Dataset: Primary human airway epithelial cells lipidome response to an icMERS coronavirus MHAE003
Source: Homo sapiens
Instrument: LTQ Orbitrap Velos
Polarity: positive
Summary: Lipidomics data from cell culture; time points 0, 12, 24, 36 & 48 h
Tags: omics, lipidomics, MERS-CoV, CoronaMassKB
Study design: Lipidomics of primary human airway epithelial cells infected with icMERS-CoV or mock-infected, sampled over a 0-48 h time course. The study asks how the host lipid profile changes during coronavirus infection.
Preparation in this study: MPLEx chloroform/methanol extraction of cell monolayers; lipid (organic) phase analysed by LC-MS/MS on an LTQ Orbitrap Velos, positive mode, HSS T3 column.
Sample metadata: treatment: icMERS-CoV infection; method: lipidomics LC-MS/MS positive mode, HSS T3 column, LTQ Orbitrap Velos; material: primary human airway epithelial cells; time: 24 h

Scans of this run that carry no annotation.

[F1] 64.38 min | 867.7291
Tall at m/z 184.1093,496.7145,497.7162,849.9954.
Medium at m/z 498.6679,807.9854,808.8564.
Short at m/z 684.9440,727.0101,754.8699,755.8464,809.9583,811.8351,849.1160.

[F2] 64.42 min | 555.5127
Tall at m/z 201.1744.
Medium at m/z 173.1118,219.1542,537.6984,538.6569.
Short at m/z 145.0991,202.2299,243.2681,536.7998.

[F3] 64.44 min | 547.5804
Tall at m/z 529.7650.
Medium at m/z 193.1011,528.7788,530.6313.
Short at m/z 123.1412,137.1397,153.1038,179.2030,434.7990,435.6500,473.6907,501.7008,511.8153,512.6902.

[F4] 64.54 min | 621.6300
Tall at m/z 603.8606,604.9162.
Medium at m/z 593.8550,602.9361.
Short at m/z 340.6535,370.6769,563.8098,565.8405,575.9162,576.9636,585.9600,591.9517,592.9888,605.9988.

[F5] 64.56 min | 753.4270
Tall at m/z 340.1585,736.0049,736.6448.
Medium at m/z 380.3838,697.7408,734.7753.
Short at m/z 340.9882,396.7302,679.9666,691.0338,709.8810,710.8944,733.5165,737.3430.

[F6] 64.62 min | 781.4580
Tall at m/z 656.9037,657.8752,763.9667.
Medium at m/z 390.4406,683.8395,721.7933,722.8531,725.8856,737.7551,763.0870,764.8361.
Short at m/z 656.2714,724.8481,738.9041.

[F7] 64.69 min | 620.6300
Tall at m/z 602.8225.
Medium at m/z 603.7675.
Short at m/z 336.4033,450.6547,492.8993,560.7702,562.8731,564.7529,575.9910,578.8706,584.7822,588.8196,590.8546,592.9604.

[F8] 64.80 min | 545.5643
Tall at m/z 527.7264.
Medium at m/z 167.1876,191.2320.
Short at m/z 123.1008,125.1090,135.1550,149.1286,177.2131,205.2464,475.6902,489.7113,501.8280,526.7049,528.6568.

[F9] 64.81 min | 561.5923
Tall at m/z 543.7507.
Medium at m/z 503.7020,542.7990.
Short at m/z 123.1673,463.6852,477.7709,487.7133,491.6602,501.7065,505.6708,515.7134,519.8362,525.7634,544.7546.

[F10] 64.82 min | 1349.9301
Tall at m/z 643.6189,747.8639,773.9011,934.2405,961.3816,1032.3898,1082.4985,1109.1160,1202.3727,1332.5106.
Medium at m/z 324.2618,488.7609,1289.6699,1314.9832.

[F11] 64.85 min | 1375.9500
Tall at m/z 481.4158,647.5697,667.8154,687.1151,742.8206,789.7321,1173.3231,1188.3933,1312.7727,1313.9247,1317.4159,1318.5841,1358.3940,1359.0936.

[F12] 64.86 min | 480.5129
Tall at m/z 462.5975.

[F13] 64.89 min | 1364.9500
Tall at m/z 607.3223,673.5892,683.7106,763.2710,787.8446,797.2396,884.2218,886.7523,1050.0833,1122.6598,1232.5996,1282.0251,1311.7505,1328.0885.

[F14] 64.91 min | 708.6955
Tall at m/z 597.4426,653.5046.
Medium at m/z 541.3795.
Short at m/z 184.0729,443.2709,457.2900,471.3074,485.3175,499.3351,513.3470,527.3642,555.3948,569.4120,583.4252.

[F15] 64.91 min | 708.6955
Tall at m/z 653.7412.
Short at m/z 555.7336,583.7341,597.6813,611.7404,651.9048,654.7526,690.9783,691.9691,692.9481.

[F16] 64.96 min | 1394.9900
Tall at m/z 573.8517,821.7277,822.7203,847.7504,848.6887.
Medium at m/z 545.4760,547.7662,574.7102,820.3735,849.7271,856.8254,1181.8905,1282.6461,1377.4475.

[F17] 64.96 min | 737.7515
Tall at m/z 481.5788,681.7164,719.9271.
Medium at m/z 467.5491,551.7352,624.9219,677.8929,680.0233,682.7848,701.9502,702.8932,719.0223,720.9131,722.0599.

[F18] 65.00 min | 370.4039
Tall at m/z 217.0194,329.1782,353.1962.
Medium at m/z 195.1723,269.2361,295.1410.
Short at m/z 135.1538,218.1982,243.2703,258.7459,311.2216,315.1873,323.3791,326.3362.

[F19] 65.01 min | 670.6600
Tall at m/z 652.6471.
Medium at m/z 282.2792,283.2824,300.2896,301.2931,324.3624,325.3656,352.3935,353.3968,497.5120,609.6374,623.6533,634.6371,651.6923.

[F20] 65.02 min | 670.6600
Tall at m/z 651.9250,652.8867.
Short at m/z 469.6931,497.7626,511.7472,567.9250,581.8671,595.8732,607.9285,609.9250,623.9312,633.9068,634.9630,653.8996.

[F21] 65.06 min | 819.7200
Tall at m/z 184.1870.
Medium at m/z 185.1733,186.1656,634.8070,801.9609.
Short at m/z 707.9858,759.9606,763.9510,801.1200,802.7748.

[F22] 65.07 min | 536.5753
Tall at m/z 519.0491.
Medium at m/z 281.1762,438.7013,503.3280,517.7667,519.8497.

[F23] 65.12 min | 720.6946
Tall at m/z 662.8170,702.8879,703.8478.
Medium at m/z 184.0994,423.4786,579.7686,601.6388,644.8114,684.8699,685.9287,701.9059.
Short at m/z 577.5569,633.6230,663.7479.

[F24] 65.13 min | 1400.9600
Tall at m/z 798.6935,823.7943,825.7926,850.8025,851.9802,852.7338,853.6521,1382.4385,1383.4830.
Medium at m/z 577.2194,577.8579,824.7926,1112.9639,1341.8102.

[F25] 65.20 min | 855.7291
Tall at m/z 184.1099,714.8324,838.0107.
Short at m/z 185.0369,693.8773,713.8225,743.1731,744.0486,782.0836,796.0669,796.8152,797.8801,837.1178,839.0001.

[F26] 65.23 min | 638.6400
Tall at m/z 620.8750.
Medium at m/z 578.8869,619.9321,621.7981.
Short at m/z 526.7034,576.8541,581.7248,582.6548,590.8941,593.8531,602.8917,603.8431,604.9464,610.8674.

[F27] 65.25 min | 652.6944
Tall at m/z 634.9048.
Medium at m/z 633.8874,635.8569.
Short at m/z 606.9672,616.8783.

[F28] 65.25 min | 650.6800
Tall at m/z 650.6833.
Medium at m/z 632.6332.
Short at m/z 264.2687,265.2704,266.2849,282.2793,284.2950,300.2899,302.3056,310.3105,366.3732,368.3888,398.3995,614.6238.

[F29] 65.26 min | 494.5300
Tall at m/z 476.7085.

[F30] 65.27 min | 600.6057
Tall at m/z 265.1270,582.8123,583.7253.
Medium at m/z 469.7277,474.6538,544.7592,565.0808,581.9177.
Short at m/z 149.1845,391.6849,488.7131,542.7374,562.8382,565.8063.

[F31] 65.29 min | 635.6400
Tall at m/z 90.1197,136.9037,179.9605,213.8457,228.8814,311.6941,321.0126,339.7822,416.8018,423.9781,478.9545,480.5114,579.5289,619.6085.

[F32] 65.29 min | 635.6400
Tall at m/z 579.7787,617.8763.
Medium at m/z 578.8628,599.8834,607.9913,616.9304,618.7982.
Short at m/z 536.0279,547.7745,555.8731,561.8637,575.9836,589.7816,603.9139.

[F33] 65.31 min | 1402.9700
Tall at m/z 1202.3899,1384.9404,1385.5902.
Medium at m/z 590.0117,767.7980,787.9321,797.7804,799.8164,801.0333,847.7729,1011.2888,1114.2369,1173.3586,1343.0996.

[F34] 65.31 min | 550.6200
Tall at m/z 532.7299.
Medium at m/z 301.1089,531.7302,533.7463.

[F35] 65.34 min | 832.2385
Tall at m/z 184.0732,221.0841,299.0618,355.0699.
Medium at m/z 149.0449,167.0553,225.0429,239.0948,281.0512,285.0096,341.0178,344.9762,359.0285,415.0365.

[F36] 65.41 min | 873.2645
Tall at m/z 688.9183,689.8751,856.2067,857.1473.
Medium at m/z 599.7863,643.8251,687.8330,746.4835,798.2125,813.9808,816.0289,817.9390,831.8909,839.2700.

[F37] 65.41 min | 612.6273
Tall at m/z 355.2790,357.2284,594.8127.
Medium at m/z 191.1861,356.2878,358.2219,524.7758,540.6978,547.8405,556.7153,559.9016,577.8585,593.8144,595.7916.

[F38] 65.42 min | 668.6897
Tall at m/z 650.9068.
Medium at m/z 468.6758,482.6989.
Short at m/z 422.6648,436.6943,496.7446,510.7855,594.8788,608.8663,622.8994,632.8875,634.9457,650.0170,651.8766.

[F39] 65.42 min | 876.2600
Tall at m/z 601.7455,690.9160,818.0088,857.9888,859.0507.
Medium at m/z 602.7510,606.9744,691.6735,735.9431,815.4902,816.2179,819.9427,834.0116,840.1763.

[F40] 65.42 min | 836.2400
Tall at m/z 149.0447,151.0415,221.0840,225.0423,283.0485,285.0092,286.0098,287.0064,299.0616,300.0615,301.0587,355.0697,357.0670,361.0261.

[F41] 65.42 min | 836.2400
Tall at m/z 355.2347,356.2358,357.2629,358.2375.
Medium at m/z 281.2303,282.1989,283.2094,359.2208,431.4060,505.3925,506.3076,507.2983,792.9681,819.5679.

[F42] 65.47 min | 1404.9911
Tall at m/z 540.3438,715.9003,987.2365,1067.2490,1202.2625,1289.0934,1331.4860,1344.5470,1361.5101,1370.1793,1371.8899,1373.3514,1386.7377,1387.6359.

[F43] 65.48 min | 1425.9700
Tall at m/z 577.7202,848.7428,849.8184,850.8278,851.7338.
Medium at m/z 574.6973,575.6516,576.7102,822.8019,823.7538,852.7937,853.8085,865.5337,877.8250.

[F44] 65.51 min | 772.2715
Tall at m/z 149.0449,184.0733,221.0842,225.0429,239.0948,295.1031,299.0618.
Medium at m/z 167.0554,281.0511,355.0697,369.1219.
Short at m/z 209.0117,227.0223,313.1138.

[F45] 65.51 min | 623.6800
Tall at m/z 605.8322.
Medium at m/z 604.8611.
Short at m/z 606.7875.

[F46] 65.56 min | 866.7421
Tall at m/z 184.0732,207.9977,683.6550.
Medium at m/z 120.9660,146.9817,264.2699,496.5435,497.5473,659.5936,661.6099,681.5804,807.6501.
Short at m/z 95.0857,683.5663.

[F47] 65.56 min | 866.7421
Tall at m/z 807.9406,848.9539.
Medium at m/z 496.7635,686.9135,779.9286,806.9404.
Short at m/z 497.7359,659.9021,681.6360,683.8190,704.9634,711.8743,725.8938,849.8295.

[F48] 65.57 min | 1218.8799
Tall at m/z 561.8290,563.7238,587.7275,589.8113,590.7876,614.5179,642.4448,657.8051,1033.1339,1107.3385,1201.2212.
Medium at m/z 559.7308,644.7018,1104.1583.

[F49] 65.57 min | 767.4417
Tall at m/z 711.7491,748.9532,749.9178,750.6362.
Medium at m/z 340.0473,693.8389,707.8074,710.8173.
Short at m/z 392.8085,625.7473,650.9382,655.7628,723.8251,731.9641.

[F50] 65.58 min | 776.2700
Tall at m/z 149.0448,184.0731,221.0839,223.0805,225.0426,227.0388,239.0948.
Medium at m/z 167.0555,222.0847,226.0429,241.0912,297.1006,299.0611,301.0588.

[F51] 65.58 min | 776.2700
Tall at m/z 221.1260,223.1077,295.1469,297.1856,371.2160,759.3108.
Medium at m/z 222.1317,296.1726,369.1886,370.2166,372.1996,373.2151,719.8044,758.0570.

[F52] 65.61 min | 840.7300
Tall at m/z 184.0731.
Medium at m/z 207.9970,657.6320,781.6258.
Short at m/z 123.0168,125.0004,146.9811,264.2710,420.7989,450.3972,451.4025,539.2227,678.6750,735.7607.

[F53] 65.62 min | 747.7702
Tall at m/z 184.1168,606.7478,729.9459.
Medium at m/z 185.0585,511.8292,687.9545,691.6859,711.9027,715.9664,729.0243,730.9036.
Short at m/z 510.9177,605.7722,689.9459.

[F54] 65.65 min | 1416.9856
Tall at m/z 811.7356,1308.2090.
Medium at m/z 483.4231,673.8248,831.6240,843.6696,850.7386,858.7784,1185.2506,1187.3151,1201.3766,1314.8033,1328.7458,1399.9209.

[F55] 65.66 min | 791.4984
Tall at m/z 322.0772,607.7720,736.7382,773.9769,775.0789,775.7053.
Medium at m/z 323.0626,605.8448,606.8154,651.6627,668.8939,691.9094.
Short at m/z 694.9459,747.7142.

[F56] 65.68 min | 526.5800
Tall at m/z 507.9320.
Short at m/z 508.7959.

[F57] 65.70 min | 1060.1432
Tall at m/z 431.3033,524.5760,536.5754.
Short at m/z 103.0631,179.0219,203.2396,283.1047,471.3321,472.3274,491.5537,525.5808,549.7346,596.7478,1054.0308.

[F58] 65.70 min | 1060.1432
Tall at m/z 524.8119,536.7994.
Medium at m/z 431.5003.
Short at m/z 455.4646,473.5732,474.8102,498.7375,510.9020,525.8383,550.7468,1002.3522,1028.1757,1042.2188,1043.1168.

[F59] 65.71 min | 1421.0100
Tall at m/z 575.8453,818.4752,827.8531,828.7563,845.6569,846.7069,847.7089,848.9048,853.7366,854.7466,871.8192,872.7515,874.7219.
Medium at m/z 898.0229.

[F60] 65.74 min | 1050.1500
Tall at m/z 524.5764,525.5801,526.5834.
Short at m/z 268.2999,269.3029,296.3313,297.3348,507.5685.

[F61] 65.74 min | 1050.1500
Tall at m/z 524.8168,525.7509,526.7166.
Short at m/z 527.6713.

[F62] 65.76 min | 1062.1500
Tall at m/z 524.5756,537.5794,538.5909.
Medium at m/z 268.3002,272.2946,296.3312,300.3260,431.3016,459.3352,525.5803,526.5830,536.5761.
Short at m/z 432.3046,506.5653.

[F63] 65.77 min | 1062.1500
Tall at m/z 524.7673,538.8083.
Medium at m/z 459.5202,525.7874,526.8035,536.8005,537.8044,1044.2733.
Short at m/z 474.5709,475.5729,503.6624,510.8447,539.6603,552.9024.

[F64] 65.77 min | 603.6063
Tall at m/z 585.8051.
Medium at m/z 393.4858,505.7638,519.7067,533.6425,547.7060,567.7797,573.8184,584.9843.
Short at m/z 365.4101,501.8032,545.7678,557.7679,586.8013.

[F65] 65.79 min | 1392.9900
Tall at m/z 320.2559,713.3420,810.7379,1040.3939,1128.1028,1163.5568,1220.4702,1263.3348,1363.7577,1375.5293,1390.5996.
Medium at m/z 765.0071,1081.0173,1361.2529.

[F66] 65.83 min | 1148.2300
Tall at m/z 624.6624.
Medium at m/z 524.5789,525.5781,622.6453,623.6494.
Short at m/z 115.0789,136.9760,172.2229,234.7565,300.3282,893.5656,907.3679,1018.1614,1135.7283.

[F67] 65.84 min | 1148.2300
Tall at m/z 624.8804.
Medium at m/z 524.7579,622.9077,623.8920.
Short at m/z 525.8588,625.5509.

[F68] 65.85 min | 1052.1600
Tall at m/z 525.5799,526.5833,527.5862.
Medium at m/z 524.5759,528.5887.
Short at m/z 268.2999,269.3029,296.3311,297.3354,508.5704,509.5735.

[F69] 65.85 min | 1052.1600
Tall at m/z 525.7780,526.7565,527.7467.
Medium at m/z 524.7932,528.7308.
Short at m/z 1034.2550.

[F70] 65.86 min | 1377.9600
Tall at m/z 740.9487,1346.5807,1359.4294,1360.7434.
Medium at m/z 412.9972,547.5256,554.7573,640.8480,774.6964,827.8114,890.1935,1045.1146,1104.2792,1345.3315.

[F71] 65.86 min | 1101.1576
Tall at m/z 499.6975,524.8079,527.5673,540.5834,541.5831,578.8473.
Medium at m/z 525.5787,526.5697,1070.3221,1084.3301.
Short at m/z 515.6127,517.5654,1042.3636,1085.7775.

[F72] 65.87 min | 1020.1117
Tall at m/z 496.5454,524.5761.
Medium at m/z 268.3000,296.3311.
Short at m/z 240.2685,272.2942,300.3260,432.3087,478.5351,506.5655.

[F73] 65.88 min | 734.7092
Tall at m/z 184.1110,463.5152,519.5941,676.7379,699.9069,715.8750,716.9128,717.8545.
Medium at m/z 437.5053,465.4911,491.5573,547.6453,573.7043,658.9406.

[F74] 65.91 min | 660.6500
Tall at m/z 264.2685,265.2718,293.3029.
Medium at m/z 252.2681,253.2718,266.2749,282.2791,283.2822,292.2998,294.3063,311.3135,642.6460.
Short at m/z 310.3100,660.6439.

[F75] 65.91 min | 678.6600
Tall at m/z 660.8602.
Medium at m/z 620.9164,659.9924,661.7819.
Short at m/z 184.0338,578.7924,590.7941,600.9368,604.8133,615.7730,622.7615,632.8926,642.9941,643.8386.

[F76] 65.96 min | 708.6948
Tall at m/z 690.9575,691.8800.
Medium at m/z 632.8832,650.8680,651.7216,652.7190,674.0051,689.9380.
Short at m/z 536.8458,537.8892,603.8486,650.1410,663.7063,672.9879.

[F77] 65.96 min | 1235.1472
Tall at m/z 524.8163,577.7601,603.6855,605.6759,648.6005,672.7881,683.2984,711.9492,994.9856,1144.9756,1203.4272,1217.0060.
Medium at m/z 908.9451,1175.6281.

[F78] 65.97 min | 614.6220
Tall at m/z 265.0829.
Medium at m/z 596.8605.
Short at m/z 357.3687,369.3736,496.8405,497.8413,502.7108,595.8580,597.7013.

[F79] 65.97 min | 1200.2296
Tall at m/z 639.7117.
Medium at m/z 597.6838,612.5942,613.7213,622.6770,640.7882,650.7786,677.0681,714.9902,862.0269,1168.3649,1182.4875.
Short at m/z 599.5495,960.2450.

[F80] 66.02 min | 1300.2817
Tall at m/z 577.9810,618.9849,713.8535,775.9449,881.5444,1283.4955.
Medium at m/z 517.1647,547.6819,647.7614,688.8170,714.9390,777.1892,788.6674,927.2838.

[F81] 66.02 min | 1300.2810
Tall at m/z 651.0239,721.8207,724.2114,776.6472,1268.7086,1282.3206.
Medium at m/z 684.6525,713.7142,739.8601,751.9967,774.8966,816.0522,1114.0687,1242.8951.

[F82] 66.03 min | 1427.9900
Tall at m/z 577.7676,850.7279,851.6670,852.6917.
Medium at m/z 575.6941,576.7245,578.6807,823.1488,823.8634,824.7994,833.8140,849.7557,853.6373,878.7441.

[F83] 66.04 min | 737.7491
Tall at m/z 681.7319,719.9215,720.9596.
Medium at m/z 625.8888,674.9722,679.7661,701.8206,702.9076,719.0858.
Short at m/z 640.9597,643.9009,650.8693,677.8429,710.0771.

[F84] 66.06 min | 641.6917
Tall at m/z 524.5760.
Medium at m/z 118.1227,264.2686.
Short at m/z 265.2719,296.3315,356.3525,412.4150,413.4184.

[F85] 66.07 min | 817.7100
Tall at m/z 184.1311.
Medium at m/z 632.8293,799.8700.
Short at m/z 185.1290,186.1289,589.6776,631.9106,633.8339,676.8867,757.9847,761.8993,771.2295,782.1017,800.9653.

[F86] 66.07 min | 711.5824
Tall at m/z 599.4584.
Medium at m/z 543.3957,655.5197.
Short at m/z 487.3327,598.4375,654.5074,711.5861.

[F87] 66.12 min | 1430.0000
Tall at m/z 578.8287,653.7665,844.1288,851.7285,852.9978,853.9351,854.8169,908.5767,1252.1537,1412.3982.
Medium at m/z 855.6210,870.2031,1246.5000,1354.3146.

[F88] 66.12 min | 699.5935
Tall at m/z 357.4255,429.4652,681.8419.
Medium at m/z 375.4464,681.1255.
Short at m/z 358.0374,411.4765,430.1251,447.4987,568.8176,641.8700,680.1899,682.5745.

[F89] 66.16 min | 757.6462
Tall at m/z 699.8202,739.9814.
Medium at m/z 392.4625,644.7753,697.7924,700.8732,701.8917,711.9052,712.9546,738.9556.
Short at m/z 640.8606,645.8453,722.0082,741.0770.

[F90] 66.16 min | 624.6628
Tall at m/z 300.4406,356.5212,357.5144.
Medium at m/z 301.4433,606.8648,607.8749.

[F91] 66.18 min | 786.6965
Tall at m/z 184.1769,364.3989,392.4118,699.7986,768.9813.
Medium at m/z 395.4836,669.9702,768.1703.
Short at m/z 601.7965,645.8655,669.0222,699.0979,728.9879,769.9559.
